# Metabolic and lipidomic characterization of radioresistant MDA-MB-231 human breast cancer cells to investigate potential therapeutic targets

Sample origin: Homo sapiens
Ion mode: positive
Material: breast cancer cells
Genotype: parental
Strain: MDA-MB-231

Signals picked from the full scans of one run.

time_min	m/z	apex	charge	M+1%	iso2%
0.96	677.3	1.6e4	-	-	-
0.96	936.3	1.5e4	-	-	-
0.96	906.9	1.5e4	-	-	-
0.96	798.7	1.8e4	-	-	-
0.96	684.8	1.5e4	-	-	-
0.96	833.0	2.3e4	-	-	-
0.96	508.8	2.2e4	-	-	-
0.96	733.9	2.1e4	-	-	-
0.96	1034.9	1.7e4	-	-	-
0.96	1036.4	1.6e4	-	-	-
0.96	668.0	1.6e4	-	-	-
0.96	724.4	1.5e4	-	-	-
0.97	576.7	2.3e4	-	-	-
0.97	1099.5	2.2e4	-	-	-
0.97	640.8	2.1e4	-	-	-
0.97	684.2	2.0e4	-	-	-
0.97	744.5	2.0e4	-	-	-
0.97	641.4	1.8e4	-	-	-
0.97	685.1	1.5e4	-	-	-
0.97	676.4	1.5e4	-	-	-
0.97	585.1	2.2e4	-	-	-
0.97	703.4	2.0e4	-	-	-
0.97	823.1	1.9e4	-	-	-
0.97	766.6	1.8e4	-	-	-
0.97	747.7	1.7e4	-	-	-
0.97	676.8	1.6e4	-	-	-
0.97	687.1	1.5e4	-	-	-
0.97	731.9	1.5e4	-	-	-
0.97	750.5	1.4e4	-	-	-
0.97	762.5	3.0e4	-	-	-
0.97	721.4	2.4e4	1	50	-
0.97	590.7	2.2e4	-	-	-
0.97	719.7	2.1e4	-	-	-
0.97	624.6	1.9e4	-	-	-
0.97	642.3	1.8e4	-	-	-
0.97	631.1	1.7e4	-	-	-
0.97	508.6	2.0e4	-	-	-
0.97	1047.6	1.6e4	-	-	-
0.97	643.0	1.6e4	-	-	-
0.97	830.1	1.5e4	-	-	-
0.97	820.4	2.8e4	-	-	-
0.97	810.6	2.7e4	-	-	-
0.97	820.9	2.3e4	-	-	-
0.97	772.7	2.1e4	-	-	-
0.97	684.9	1.6e4	-	-	-
0.97	826.4	1.5e4	-	-	-
0.98	759.9	2.2e4	-	-	-
0.98	748.6	2.1e4	-	-	-
0.98	629.0	1.7e4	-	-	-
0.98	896.5	1.7e4	-	-	-
0.98	596.5	1.6e4	-	-	-
0.98	806.1	1.6e4	-	-	-
0.98	1039.5	1.6e4	-	-	-
0.98	592.6	2.9e4	-	-	-
0.98	579.3	2.7e4	-	-	-
0.98	808.7	2.1e4	-	-	-
0.98	796.2	1.9e4	-	-	-
0.98	563.6	1.8e4	-	-	-
0.98	822.6	1.8e4	-	-	-
0.98	1056.4	1.7e4	-	-	-
0.98	1046.4	1.5e4	-	-	-
0.98	833.5	2.1e4	-	-	-
0.98	719.5	1.8e4	-	-	-
0.98	835.4	1.6e4	-	-	-
0.98	797.5	1.6e4	-	-	-
0.98	813.5	1.5e4	-	-	-
0.98	599.0	1.5e4	-	-	-
0.98	782.6	2.9e4	-	-	-
0.98	816.4	2.4e4	-	-	-
0.98	632.9	2.0e4	-	-	-
0.98	825.0	2.0e4	-	-	-
0.98	598.9	1.8e4	-	-	-
0.98	600.0	1.7e4	-	-	-
0.98	986.6	1.5e4	-	-	-
0.98	831.5	1.5e4	-	-	-
0.98	606.9	1.5e4	-	-	-
0.98	1088.2	1.5e4	-	-	-
0.99	746.5	2.9e4	-	-	-
0.99	532.3	2.7e4	-	-	-
0.99	895.5	2.4e4	-	-	-
0.99	776.3	2.1e4	-	-	-
0.99	626.8	2.0e4	-	-	-
0.99	607.2	2.0e4	-	-	-
0.99	721.3	1.9e4	-	-	-
0.99	537.2	1.6e4	-	-	-
0.99	1026.6	1.5e4	-	-	-
0.99	734.7	3.0e4	-	-	-
0.99	642.3	1.5e4	-	-	-
0.99	798.7	2.2e4	-	-	-
0.99	1061.1	1.9e4	-	-	-
0.99	626.3	1.9e4	-	-	-
0.99	812.5	1.8e4	-	-	-
0.99	748.5	1.6e4	-	-	-
0.99	792.8	1.6e4	-	-	-
0.99	780.4	1.6e4	1	56	-
0.99	985.5	2.8e4	-	-	-
0.99	617.0	1.8e4	1	54	-
0.99	822.5	1.8e4	-	-	-
0.99	680.0	1.5e4	-	-	-
1.00	805.4	2.5e4	-	-	-
1.00	1008.8	2.2e4	-	-	-
1.00	814.4	2.0e4	-	-	-
1.00	614.7	2.0e4	-	-	-
1.00	706.7	1.7e4	-	-	-
1.00	773.5	1.6e4	-	-	-
1.00	640.3	1.5e4	-	-	-
1.00	706.5	2.2e4	-	-	-
1.00	576.2	1.9e4	-	-	-
1.00	1043.9	1.8e4	-	-	-
1.00	768.5	2.4e4	-	-	-
1.00	626.7	2.0e4	-	-	-
1.00	1055.9	1.8e4	-	-	-
1.00	623.8	1.7e4	-	-	-
1.00	815.3	2.9e4	-	-	-
1.00	808.6	2.1e4	-	-	-
1.00	563.4	1.9e4	-	-	-
1.00	596.9	1.8e4	-	-	-
1.00	623.3	1.8e4	-	-	-
1.00	1057.7	1.6e4	-	-	-
1.00	747.4	2.1e4	-	-	-
1.00	776.1	2.1e4	-	-	-
1.00	797.9	1.9e4	-	-	-
1.00	763.8	1.9e4	-	-	-
1.00	608.0	1.8e4	-	-	-
1.00	590.6	1.6e4	-	-	-
1.01	578.4	2.9e4	-	-	-
1.01	627.0	2.6e4	-	-	-
1.01	806.4	2.2e4	-	-	-
1.01	721.8	1.9e4	-	-	-
1.01	577.4	1.8e4	-	-	-
1.01	772.6	1.8e4	-	-	-
1.01	792.5	1.6e4	-	-	-
1.01	1057.0	1.5e4	-	-	-
1.01	585.0	2.3e4	-	-	-
1.01	798.6	2.1e4	-	-	-
1.01	719.4	2.0e4	-	-	-
1.01	815.8	1.8e4	-	-	-
1.01	944.3	1.6e4	-	-	-
1.01	592.8	2.6e4	-	-	-
1.01	611.9	2.4e4	-	-	-
1.01	704.8	1.8e4	-	-	-
1.01	1168.3	1.8e4	-	-	-
1.01	631.5	1.7e4	-	-	-
1.01	822.5	1.6e4	-	-	-
1.01	826.3	1.6e4	-	-	-
1.01	826.5	1.6e4	-	-	-
1.01	1027.8	1.6e4	-	-	-
1.01	600.0	1.5e4	-	-	-
1.01	762.5	2.7e4	-	-	-
1.01	833.9	1.9e4	-	-	-
1.01	612.7	1.9e4	-	-	-
1.01	828.0	1.5e4	-	-	-
1.01	624.7	2.1e4	-	-	-
1.01	639.2	1.6e4	-	-	-
1.01	1060.6	1.5e4	-	-	-
1.02	608.6	3.0e4	-	-	-
1.02	703.3	2.0e4	-	-	-
1.02	750.3	2.0e4	-	-	-
1.02	1055.2	1.8e4	-	-	-
1.02	806.7	1.8e4	-	-	-
1.02	622.9	1.7e4	-	-	-
1.02	1169.5	1.7e4	-	-	-
1.02	960.6	1.7e4	-	-	-
1.02	598.5	1.5e4	-	-	-
1.02	1019.5	1.5e4	-	-	-
1.02	579.9	1.5e4	-	-	-
1.02	532.2	2.4e4	1	52	-
1.02	814.6	2.2e4	-	-	-
1.02	744.6	1.9e4	-	-	-
1.02	775.4	1.9e4	-	-	-
1.02	537.1	1.8e4	-	-	-
1.02	1044.0	1.6e4	-	-	-
1.02	687.9	1.5e4	-	-	-
1.02	676.9	1.5e4	-	-	-
1.02	578.6	3.0e4	-	-	-
1.02	821.1	2.1e4	-	-	-
1.02	821.4	1.8e4	-	-	-
1.02	1040.4	1.8e4	1	68	-
1.02	986.5	1.6e4	-	-	-
1.02	690.4	1.5e4	1	65	-
1.02	735.5	1.8e4	-	-	-
1.02	810.9	1.6e4	-	-	-
1.02	504.6	1.5e4	-	-	-
1.02	1069.3	1.4e4	1	92	-
1.02	791.1	2.0e4	-	-	-
1.02	770.5	1.5e4	-	-	-
1.02	586.3	1.5e4	-	-	-
1.03	593.6	1.7e4	-	-	-
1.03	522.6	1.7e4	-	-	-
1.03	823.8	1.6e4	-	-	-
1.03	1072.3	1.5e4	1	63	-
1.03	833.0	2.3e4	-	-	-
1.03	782.3	2.3e4	-	-	-
1.03	703.5	2.0e4	-	-	-
1.03	794.4	1.9e4	-	-	-
1.03	1036.4	1.9e4	-	-	-
1.03	628.2	1.6e4	-	-	-
1.03	606.5	1.8e4	-	-	-
1.03	595.9	1.8e4	-	-	-
1.03	508.8	1.7e4	-	-	-
